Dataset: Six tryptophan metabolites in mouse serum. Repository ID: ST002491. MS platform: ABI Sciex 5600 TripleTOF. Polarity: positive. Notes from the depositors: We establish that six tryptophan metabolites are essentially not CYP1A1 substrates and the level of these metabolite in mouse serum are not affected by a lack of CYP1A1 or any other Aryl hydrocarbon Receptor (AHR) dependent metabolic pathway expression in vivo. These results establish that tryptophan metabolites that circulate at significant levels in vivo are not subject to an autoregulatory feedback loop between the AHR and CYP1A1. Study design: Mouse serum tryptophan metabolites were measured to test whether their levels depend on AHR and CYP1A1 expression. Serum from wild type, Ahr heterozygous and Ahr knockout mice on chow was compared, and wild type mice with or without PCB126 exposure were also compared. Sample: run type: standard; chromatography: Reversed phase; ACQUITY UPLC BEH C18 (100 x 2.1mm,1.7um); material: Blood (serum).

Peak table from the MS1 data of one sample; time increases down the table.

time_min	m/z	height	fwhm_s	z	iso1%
13.21	184.9852	3.6e2	52	-	-
13.25	524.2720	1.0e3	23	-	-
13.25	764.5968	9.7e2	31	-	-
13.25	545.3407	8.8e2	57	-	-
13.25	143.9584	8.1e2	39	-	-
13.25	758.1529	8.0e2	34	-	-
13.25	927.5303	6.7e2	34	-	-
13.25	217.1065	6.5e2	26	-	-
13.30	758.1665	9.8e2	23	-	-
13.30	805.5740	8.1e2	31	-	-
13.30	792.0791	5.4e2	16	-	-
13.34	831.5743	6.3e2	23	-	-
13.34	777.5548	5.5e2	21	-	-
13.43	809.0093	8.6e2	39	-	-
13.43	446.7608	8.1e2	54	-	-
13.43	827.5946	6.5e2	31	-	-
13.43	162.0743	4.8e2	39	-	-
13.43	108.0806	4.7e2	54	-	-
13.47	337.1010	1.0e3	18	-	-
13.47	397.8319	8.2e2	23	-	-
13.47	409.2563	7.2e2	44	-	-
13.51	892.8752	9.6e2	16	-	-
13.51	320.1627	6.5e2	34	-	-
13.51	99.9688	2.8e2	31	-	-
13.56	429.2636	8.4e2	10	-	-
13.56	480.3078	7.9e2	28	-	-
13.56	126.9632	7.8e2	21	-	-
13.56	759.1590	6.2e2	16	-	-
13.56	90.5079	6.0e2	18	-	-
13.60	831.9470	9.1e2	21	-	-
13.60	85.9409	4.6e2	23	-	-
13.64	793.5975	8.3e2	16	-	-
13.69	505.3475	7.2e2	21	-	-
13.73	392.2884	9.3e2	13	-	-
13.73	69.9930	5.5e2	44	-	-
13.77	603.5276	5.4e2	28	-	-
13.81	150.1293	5.0e2	21	-	-
13.86	124.0863	9.1e2	23	-	-
13.86	404.7922	9.1e2	18	-	-
13.86	890.5352	6.7e2	13	-	-
13.86	184.9859	5.4e2	41	-	-
13.90	397.8373	9.2e2	26	-	-
13.90	97.9985	3.6e2	26	-	-
13.99	803.5714	1.0e3	23	-	-
13.99	56.0130	2.6e2	28	-	-
14.03	385.1670	1.0e3	23	-	-
14.03	244.1914	3.4e2	23	-	-
14.07	85.9399	6.6e2	28	-	-
14.12	424.2626	9.5e2	28	-	-
14.12	182.9642	5.8e2	21	-	-
14.16	890.5271	1.0e3	16	-	-
14.16	100.9576	6.5e2	16	-	-
14.16	99.9684	5.1e2	23	-	-
14.25	408.7584	7.2e2	39	-	-
14.29	79.9961	4.1e2	34	-	-
14.33	504.3377	1.0e3	18	-	-
14.33	421.2634	7.9e2	18	-	-
14.33	384.2486	5.2e2	26	-	-
14.33	790.5509	5.0e2	21	-	-
14.33	205.0852	4.2e2	18	-	-
14.38	603.5343	8.6e2	31	-	-
14.42	384.8256	9.2e2	18	-	-
14.46	748.5812	1.0e3	23	-	-
14.46	182.9603	7.7e2	26	-	-
14.46	78.9981	6.0e2	18	-	-
14.46	387.5674	5.0e2	26	-	-
14.46	118.0852	4.9e2	23	-	-
14.51	384.3219	9.6e2	39	-	-
14.55	136.1109	5.0e2	23	-	-
14.55	87.9358	3.3e2	54	-	-
14.59	98.9605	8.8e2	70	-	-
14.59	228.1960	8.8e2	28	-	-
14.59	821.5772	7.9e2	36	-	-
14.59	809.0316	7.8e2	23	-	-
14.59	108.0792	4.6e2	16	-	-
14.63	84.9942	9.0e2	16	-	-
14.63	217.1047	4.1e2	16	-	-
14.68	184.9852	1.0e3	18	-	-
14.72	353.1582	1.0e3	10	-	-
14.72	750.5372	9.0e2	23	-	-
14.72	340.1857	5.5e2	26	-	-
14.76	702.5427	7.0e2	13	-	-
14.76	118.0858	4.3e2	31	-	-
14.76	128.9612	4.0e2	28	-	-
14.81	847.5420	6.8e2	28	-	-
14.81	145.9536	3.8e2	52	-	-
14.85	921.2534	9.8e2	26	-	-
14.85	126.9641	8.5e2	28	-	-
14.85	413.7767	6.0e2	16	-	-
14.85	384.2512	4.8e2	21	-	-
14.89	824.5747	8.6e2	26	-	-
14.89	406.3354	8.0e2	23	-	-
14.89	825.6171	4.6e2	18	-	-
14.98	115.9639	6.1e2	39	-	-
14.98	99.9686	4.5e2	31	-	-
14.98	61.0406	1.9e2	18	-	-
15.02	830.0667	9.5e2	21	-	-
15.02	407.7564	6.7e2	44	-	-
15.07	126.9591	7.5e2	16	-	-
15.11	789.0424	9.8e2	60	-	-
15.11	720.5993	7.6e2	36	-	-
15.11	70.9909	2.8e2	44	-	-
15.15	858.6003	9.0e2	18	-	-
15.15	243.8845	7.8e2	23	-	-
15.15	195.1004	5.6e2	65	-	-
15.20	855.5461	1.0e3	18	-	-
15.24	909.5049	1.0e3	26	-	-
15.24	817.5471	8.2e2	18	-	-
15.24	97.9532	4.3e2	23	-	-
15.28	84.9940	8.3e2	10	-	-
15.28	353.1535	7.5e2	18	-	-
15.28	56.0119	2.3e2	34	-	-
15.33	826.5960	9.9e2	18	-	-
15.33	97.9997	5.8e2	26	-	-
15.33	184.9885	4.7e2	23	-	-
15.37	810.6893	9.7e2	31	-	-
15.37	801.5883	9.0e2	18	-	-
15.37	226.1806	6.5e2	67	-	-
15.37	140.9963	5.0e2	16	-	-
15.37	145.9556	4.1e2	18	-	-
15.37	186.2200	2.7e2	26	-	-
15.41	831.9411	9.4e2	16	-	-
15.41	309.1328	5.3e2	23	-	-
15.45	108.0810	7.8e2	23	-	-
15.45	99.9701	3.5e2	16	-	-
15.45	53.0130	2.1e2	21	-	-
15.50	749.5899	1.0e3	21	-	-
15.50	361.1660	9.9e2	18	-	-
15.50	843.4545	9.6e2	10	-	-
15.54	150.1270	6.0e2	26	-	-
15.58	897.1093	7.4e2	10	-	-
15.63	790.6654	9.7e2	16	-	-
15.63	912.5334	6.5e2	23	-	-
15.63	727.5518	5.5e2	21	-	-
15.67	118.0859	4.7e2	28	-	-
15.71	243.8830	9.1e2	21	-	-
15.71	409.7533	8.7e2	28	-	-
15.71	851.5696	6.3e2	23	-	-
15.76	424.3670	9.2e2	10	-	-
15.76	99.9667	4.0e2	26	-	-
15.76	852.5095	3.9e2	23	-	-
15.76	128.1057	2.3e2	18	-	-
15.80	100.9558	4.3e2	44	-	-
15.84	823.6259	8.4e2	16	-	-
15.84	90.5060	4.4e2	34	-	-
15.93	814.6809	1.0e3	18	-	-
15.93	143.9582	8.3e2	36	-	-
15.93	441.2052	8.1e2	18	-	-
15.93	758.1386	6.7e2	28	-	-
15.97	921.2608	8.7e2	21	-	-
15.97	888.5420	8.2e2	26	-	-
15.97	380.2108	5.8e2	34	-	-
15.97	162.0738	3.8e2	18	-	-
16.02	767.5728	1.0e3	16	-	-
16.02	863.6161	7.2e2	13	-	-
16.06	391.2854	7.5e2	16	-	-
16.06	213.1091	6.7e2	67	-	-
16.10	341.1818	1.0e3	18	-	-
16.10	436.7783	8.1e2	31	2	75
16.10	182.9613	5.3e2	26	-	-
16.15	830.5648	1.0e3	28	-	-
16.15	108.0788	7.1e2	28	-	-
16.15	363.1644	6.3e2	21	-	-
16.15	399.3055	4.9e2	26	-	-
16.15	398.3379	2.5e2	13	-	-
16.19	849.6254	8.1e2	23	-	-
16.23	718.5399	7.5e2	18	-	-
16.27	814.6710	1.0e3	57	-	-
16.27	150.1261	4.9e2	21	-	-
16.32	409.7548	1.0e3	21	-	-
16.32	100.9554	7.7e2	16	-	-
16.32	145.9542	5.0e2	13	-	-
16.36	340.1860	9.9e2	28	-	-
16.40	508.3672	9.6e2	18	-	-
16.40	818.5615	7.5e2	23	-	-
16.40	406.8359	6.0e2	16	-	-
16.45	848.5495	7.6e2	26	-	-
16.45	726.5433	7.0e2	16	-	-
16.49	397.1814	1.0e3	54	-	-
16.49	847.5403	5.9e2	39	-	-
16.53	167.0694	2.7e2	16	-	-
16.62	816.8191	6.9e2	31	-	-
16.66	863.5105	8.6e2	41	-	-
16.71	434.2935	5.7e2	23	-	-
16.71	605.5445	3.0e2	26	-	-
16.75	798.5357	1.0e3	54	-	-
16.75	892.8720	9.0e2	23	-	-
16.75	821.8820	8.7e2	26	-	-
16.75	603.5332	7.4e2	16	-	-
16.75	338.1674	7.4e2	18	-	-
16.79	806.0696	9.4e2	26	-	-
16.79	432.2608	8.0e2	13	-	-
16.79	532.3867	7.4e2	13	-	-
16.79	126.9620	7.3e2	36	-	-
16.79	854.6111	6.6e2	16	-	-
16.79	182.9607	4.1e2	23	-	-
16.84	785.0742	1.0e3	21	-	-
16.84	834.6539	8.8e2	36	-	-
16.84	85.9402	7.3e2	62	-	-
16.84	871.8638	6.5e2	18	-	-
